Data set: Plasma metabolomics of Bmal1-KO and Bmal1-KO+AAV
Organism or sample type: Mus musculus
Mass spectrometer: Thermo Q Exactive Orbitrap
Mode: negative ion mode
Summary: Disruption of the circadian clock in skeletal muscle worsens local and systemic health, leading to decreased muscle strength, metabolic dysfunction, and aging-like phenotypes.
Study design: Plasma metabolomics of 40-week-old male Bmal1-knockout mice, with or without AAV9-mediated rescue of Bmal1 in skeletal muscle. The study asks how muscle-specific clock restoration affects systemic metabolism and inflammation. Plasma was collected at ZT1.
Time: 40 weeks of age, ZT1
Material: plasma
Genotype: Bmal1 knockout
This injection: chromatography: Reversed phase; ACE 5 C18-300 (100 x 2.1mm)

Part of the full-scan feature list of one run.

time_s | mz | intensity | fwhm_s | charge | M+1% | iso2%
545 | 253.017 | 6.3e6 | 3 | 1 | 13 | 4
547 | 163.040 | 6.5e6 | 3 | 1 | 10 | 1
553 | 206.082 | 3.9e6 | 3 | 1 | 12 | 1
561 | 251.130 | 9.7e5 | 3 | - | - | -
561 | 164.035 | 1.8e6 | 3 | 1 | 9 | 1
562 | 268.155 | 2.0e6 | 3 | 1 | 15 | 2
562 | 245.093 | 4.3e6 | 2 | 1 | 14 | 1
562 | 193.050 | 1.5e6 | 3 | 1 | 10 | 1
562 | 297.098 | 6.0e6 | 2 | 1 | 15 | 3
563 | 199.007 | 9.2e5 | 3 | 1 | 9 | 4
564 | 187.097 | 8.0e6 | 3 | 1 | 10 | 1
564 | 209.079 | 8.6e5 | 3 | 1 | 11 | 1
564 | 204.066 | 1.7e7 | 3 | 1 | 12 | 1
564 | 272.054 | 1.8e6 | 2 | 1 | 13 | 2
567 | 333.007 | 1.7e6 | 3 | 1 | 17 | 4
567 | 514.284 | 9.6e5 | 3 | 1 | 29 | 8
570 | 269.010 | 2.0e6 | 3 | 1 | 10 | 4
571 | 201.022 | 5.2e7 | 3 | 1 | 9 | 4
571 | 417.119 | 1.8e6 | 3 | 1 | 23 | 5
573 | 204.066 | 1.1e7 | 3 | 1 | 12 | 1
573 | 272.054 | 1.1e6 | 3 | 1 | 13 | 2
575 | 514.284 | 9.4e5 | 3 | 1 | 30 | 8
586 | 198.113 | 3.5e6 | 3 | 1 | 11 | 1
592 | 321.043 | 2.1e7 | 3 | 1 | 17 | 3
592 | 198.113 | 3.4e6 | 3 | 1 | 11 | 1
592 | 389.031 | 1.4e6 | 3 | 1 | 18 | 5
592 | 159.102 | 6.5e6 | 3 | 1 | 9 | 1
592 | 227.090 | 8.6e5 | 3 | 1 | 11 | -
594 | 112.985 | 5.9e6 | 397 | 1 | 2 | -
594 | 174.956 | 1.5e6 | 87 | - | - | -
594 | 144.045 | 1.7e7 | 3 | 1 | 10 | -
595 | 201.113 | 1.1e6 | 4 | 1 | 10 | 1
601 | 201.113 | 2.0e6 | 3 | 1 | 11 | 1
601 | 514.284 | 1.2e6 | 3 | 1 | 29 | 8
605 | 377.070 | 9.5e5 | 2 | 1 | 20 | 4
607 | 347.124 | 8.7e5 | 3 | 1 | 19 | 3
607 | 209.037 | 2.8e6 | 3 | 1 | 9 | 2
608 | 305.088 | 1.8e7 | 2 | 1 | 15 | 3
608 | 304.082 | 1.4e6 | 2 | - | - | -
608 | 141.049 | 1.2e8 | 3 | 1 | 8 | 1
608 | 97.059 | 1.1e6 | 3 | 1 | 8 | -
609 | 140.043 | 5.2e6 | 3 | - | - | -
609 | 444.157 | 2.0e6 | 1 | 1 | 22 | 3
610 | 280.119 | 1.1e8 | 3 | 1 | 16 | 2
610 | 561.244 | 2.1e7 | 2 | 1 | 31 | 7
610 | 583.226 | 1.3e7 | 3 | 1 | 30 | 7
610 | 163.040 | 4.7e6 | 3 | 1 | 9 | -
610 | 261.043 | 1.9e6 | 3 | 1 | 12 | -
610 | 206.046 | 2.0e8 | 3 | 1 | 11 | 1
610 | 119.050 | 3.9e6 | 3 | - | - | -
610 | 137.024 | 1.8e6 | 4 | - | - | -
611 | 348.106 | 6.5e6 | 4 | 1 | 17 | 3
612 | 319.130 | 1.8e6 | 3 | 1 | 19 | 3
612 | 305.088 | 1.8e6 | 2 | 1 | 17 | 3
613 | 173.118 | 4.6e6 | 3 | 1 | 10 | 1
613 | 200.129 | 3.4e6 | 2 | 1 | 10 | 1
613 | 209.037 | 8.4e5 | 5 | 1 | 9 | 2
617 | 253.050 | 1.1e6 | 3 | 1 | 17 | 2
624 | 159.102 | 2.1e6 | 3 | 1 | 9 | 1
627 | 251.129 | 1.4e6 | 6 | 1 | 15 | 2
635 | 215.129 | 1.7e6 | 3 | 1 | 12 | 1
639 | 229.144 | 9.5e5 | 3 | 1 | 13 | 1
641 | 242.176 | 1.7e6 | 3 | 1 | 15 | 1
646 | 157.087 | 2.1e6 | 5 | 1 | 9 | -
647 | 391.212 | 7.6e6 | 3 | 1 | 25 | 4
648 | 174.956 | 1.5e6 | 81 | - | - | -
653 | 328.122 | 1.1e6 | 3 | 1 | 17 | 3
654 | 222.113 | 2.3e6 | 3 | 1 | 13 | 1
663 | 156.066 | 5.0e7 | 3 | 1 | 8 | 1
663 | 230.139 | 2.1e7 | 3 | 1 | 12 | 1
663 | 298.127 | 5.2e6 | 3 | 1 | 13 | 2
663 | 483.268 | 1.5e6 | 2 | 1 | 25 | 5
664 | 187.134 | 2.1e6 | 3 | 1 | 11 | 1
666 | 329.233 | 1.0e6 | 3 | 1 | 21 | 3
668 | 344.153 | 2.3e6 | 3 | 1 | 19 | 4
668 | 229.144 | 2.0e6 | 3 | 1 | 11 | 1
673 | 335.059 | 1.6e6 | 3 | 1 | 19 | 4
673 | 329.233 | 1.1e6 | 3 | 1 | 20 | 3
677 | 179.071 | 2.1e6 | 4 | 1 | 6 | -
679 | 239.059 | 9.4e5 | 3 | - | - | -
681 | 185.118 | 1.2e6 | 3 | 1 | 11 | 1
686 | 226.145 | 1.7e6 | 3 | 1 | 13 | 1
688 | 187.134 | 3.9e6 | 3 | 1 | 11 | 1
689 | 188.951 | 1.8e6 | 3 | 1 | 8 | 67
693 | 332.111 | 7.0e6 | 6 | 1 | 16 | 2
693 | 322.082 | 8.2e5 | 4 | 1 | 9 | 26
693 | 551.237 | 1.4e7 | 3 | 1 | 33 | 8
694 | 838.350 | 1.6e6 | 2 | 1 | 46 | -
694 | 264.124 | 1.9e8 | 3 | 1 | 16 | 2
694 | 529.255 | 3.6e7 | 3 | 1 | 32 | 7
694 | 251.129 | 1.5e6 | 4 | - | - | -
694 | 190.051 | 4.2e8 | 3 | 1 | 11 | 1
694 | 147.045 | 1.2e7 | 3 | 1 | 10 | -
694 | 91.055 | 1.6e6 | 3 | 1 | 9 | -
695 | 568.265 | 1.4e7 | 3 | 1 | 35 | 6
695 | 590.247 | 4.6e6 | 3 | 1 | 33 | 7
695 | 607.276 | 3.6e6 | 2 | 1 | 40 | 8
695 | 629.258 | 1.7e6 | 2 | 1 | 38 | 9
695 | 229.061 | 4.1e7 | 3 | 1 | 13 | 1
695 | 303.135 | 3.3e7 | 3 | 1 | 17 | 2
695 | 91.003 | 4.3e6 | 858 | 1 | 3 | -
697 | 371.122 | 2.0e6 | 3 | 1 | 20 | 4
698 | 89.024 | 1.7e6 | 166 | - | - | -
698 | 243.160 | 1.9e6 | 3 | 1 | 15 | 2
703 | 201.149 | 9.3e5 | 3 | 1 | 12 | -
705 | 174.956 | 1.3e6 | 90 | - | - | -
707 | 329.233 | 1.0e6 | 4 | 1 | 20 | 3
708 | 255.027 | 8.6e5 | 5 | 1 | 14 | 2
708 | 187.040 | 8.1e5 | 5 | 1 | 12 | -
727 | 257.176 | 1.6e6 | 3 | 1 | 15 | 2
730 | 213.149 | 2.6e6 | 3 | 1 | 13 | 1
735 | 293.176 | 2.9e6 | 3 | 1 | 19 | 2
738 | 279.123 | 1.5e6 | 3 | 1 | 17 | 2
739 | 265.144 | 1.4e6 | 4 | 1 | 16 | 2
743 | 313.238 | 3.0e6 | 3 | 1 | 20 | 2
750 | 619.288 | 2.3e6 | 3 | 1 | 33 | 8
756 | 595.288 | 2.6e6 | 3 | 1 | 30 | 7
758 | 619.288 | 7.2e6 | 3 | 1 | 32 | 8
759 | 420.250 | 6.5e6 | 3 | 1 | 25 | 4
759 | 374.244 | 1.8e6 | 3 | 1 | 24 | 3
759 | 410.221 | 1.1e6 | 3 | 1 | 22 | 30
761 | 474.262 | 1.5e6 | 3 | 1 | 26 | -
762 | 512.299 | 2.4e6 | 3 | 1 | 26 | 6
764 | 239.129 | 9.0e5 | 3 | 1 | 14 | 2
767 | 538.315 | 1.1e6 | 4 | 1 | 28 | -
767 | 562.314 | 3.1e6 | 3 | 1 | 30 | 7
767 | 215.165 | 9.2e5 | 3 | 1 | 13 | 1
768 | 586.314 | 1.9e6 | 3 | 1 | 33 | 8
772 | 239.165 | 2.6e6 | 3 | 1 | 15 | 1
773 | 293.176 | 4.8e6 | 3 | 1 | 19 | 2
776 | 538.314 | 9.7e6 | 4 | 1 | 28 | 6
778 | 265.147 | 1.3e6 | 5 | 1 | 13 | 4
779 | 476.278 | 5.7e6 | 3 | 1 | 26 | 5
781 | 500.278 | 5.8e6 | 3 | 1 | 29 | 5
782 | 524.278 | 7.1e6 | 3 | 1 | 30 | 5
784 | 315.254 | 8.8e5 | 3 | 1 | 20 | 2
787 | 632.317 | 1.4e6 | 3 | 1 | 30 | 8
787 | 564.330 | 3.5e7 | 3 | 1 | 30 | 6
788 | 588.330 | 1.0e7 | 3 | 1 | 32 | 7
788 | 612.330 | 6.0e6 | 3 | 1 | 34 | 8
789 | 524.277 | 1.5e7 | 3 | 1 | 31 | 6
789 | 476.278 | 2.6e7 | 3 | 1 | 26 | 5
789 | 500.278 | 2.1e7 | 3 | 1 | 27 | 5
790 | 544.265 | 8.6e5 | 4 | 1 | 27 | 5
792 | 526.315 | 1.7e6 | 3 | 1 | 27 | 5
793 | 680.317 | 8.6e5 | 2 | 1 | 35 | 7
794 | 612.330 | 2.5e7 | 3 | 1 | 35 | 8
795 | 588.330 | 2.9e7 | 4 | 1 | 32 | 7
796 | 564.330 | 8.2e7 | 5 | 1 | 30 | 6
797 | 504.304 | 1.1e6 | 5 | - | - | -
799 | 632.317 | 1.6e6 | 5 | - | - | -
802 | 452.278 | 9.8e5 | 3 | 1 | 23 | 5
805 | 194.082 | 1.4e7 | 3 | 1 | 11 | 1
808 | 241.181 | 9.5e5 | 3 | 1 | 15 | 1
809 | 614.345 | 1.5e6 | 3 | 1 | 34 | 8
809 | 590.345 | 1.3e6 | 4 | 1 | 32 | 7
812 | 540.330 | 2.7e7 | 4 | 1 | 29 | 6
812 | 608.317 | 1.4e6 | 5 | 1 | 28 | 7
814 | 452.278 | 9.1e6 | 3 | 1 | 24 | 4
815 | 478.294 | 8.6e5 | 3 | 1 | 27 | -
817 | 590.345 | 7.5e6 | 4 | 1 | 32 | 7
818 | 295.227 | 2.3e6 | 3 | 1 | 20 | 2
819 | 277.144 | 1.6e6 | 3 | 1 | 17 | 2
821 | 608.317 | 1.9e6 | 9 | - | - | -
823 | 540.330 | 1.0e8 | 5 | 1 | 28 | 6
824 | 480.304 | 1.4e6 | 5 | - | - | -
825 | 478.294 | 4.3e6 | 3 | 1 | 26 | -
825 | 566.345 | 3.9e6 | 5 | 1 | 31 | 7
832 | 297.243 | 2.7e6 | 3 | 1 | 20 | 2
834 | 566.346 | 4.5e7 | 5 | 1 | 31 | 6
835 | 634.333 | 1.6e6 | 6 | - | - | -
840 | 526.351 | 1.0e6 | 5 | 1 | 27 | 6
842 | 319.227 | 2.5e6 | 3 | 1 | 22 | 3
845 | 221.154 | 9.5e6 | 3 | 1 | 15 | 1
851 | 592.361 | 2.9e6 | 4 | 1 | 32 | 7
857 | 554.346 | 3.6e6 | 4 | 1 | 29 | 6
859 | 233.154 | 2.1e6 | 3 | 1 | 16 | 2
873 | 299.259 | 9.4e5 | 3 | 1 | 20 | 3
877 | 480.309 | 6.7e6 | 3 | 1 | 26 | 5
880 | 568.361 | 9.6e6 | 5 | 1 | 31 | 6
886 | 269.131 | 1.2e6 | 87 | 1 | 16 | -
888 | 146.938 | 9.3e5 | 97 | - | - | -
888 | 190.928 | 8.9e5 | 53 | - | - | -
890 | 636.348 | 1.3e6 | 10 | 1 | 34 | -
891 | 568.361 | 5.4e7 | 6 | 1 | 30 | 6
897 | 594.377 | 2.6e6 | 5 | 1 | 32 | 6
914 | 399.275 | 3.4e6 | 3 | 1 | 24 | 4
914 | 389.246 | 8.5e5 | 3 | 1 | 23 | 31
920 | 250.145 | 9.5e5 | 3 | 1 | 15 | 1
924 | 399.275 | 9.1e5 | 3 | 1 | 25 | 4
925 | 301.217 | 5.7e6 | 3 | 1 | 22 | 2
930 | 582.377 | 1.1e6 | 6 | 1 | 32 | 7
933 | 277.217 | 6.5e6 | 3 | 1 | 20 | 2
950 | 327.233 | 5.6e7 | 3 | 1 | 24 | 3
950 | 395.220 | 2.8e6 | 4 | 1 | 26 | 4
955 | 303.233 | 9.3e5 | 4 | 1 | 20 | 3
961 | 253.217 | 2.1e6 | 3 | 1 | 17 | 2
963 | 401.290 | 1.5e6 | 4 | 1 | 24 | -
964 | 303.233 | 5.8e7 | 3 | 1 | 22 | 3
964 | 371.220 | 3.0e6 | 4 | 1 | 24 | 3
973 | 329.248 | 2.9e6 | 3 | 1 | 24 | 3
975 | 596.393 | 1.2e6 | 7 | 1 | 31 | 7
979 | 279.233 | 6.0e7 | 3 | 1 | 20 | 2
979 | 347.220 | 3.1e6 | 5 | 1 | 21 | 3
979 | 559.472 | 9.1e5 | 3 | 1 | 40 | 9
979 | 325.238 | 2.2e6 | 4 | 1 | 23 | 2
981 | 309.279 | 1.1e6 | 8 | 1 | 22 | -
985 | 283.264 | 2.2e6 | 8 | 1 | 19 | -
994 | 329.248 | 5.0e6 | 3 | 1 | 24 | 3
996 | 355.264 | 1.5e6 | 3 | 1 | 26 | 4
999 | 305.248 | 1.8e6 | 3 | 1 | 22 | 3
1010 | 112.985 | 5.6e6 | 127 | - | - | -
1015 | 802.560 | 1.3e6 | 32 | - | - | -
1016 | 331.264 | 1.8e6 | 3 | 1 | 23 | 3
1020 | 116.928 | 2.8e6 | 19 | - | - | -
1020 | 115.921 | 8.7e5 | 16 | - | - | -
1022 | 84.009 | 1.9e6 | 5 | 1 | 3 | 1
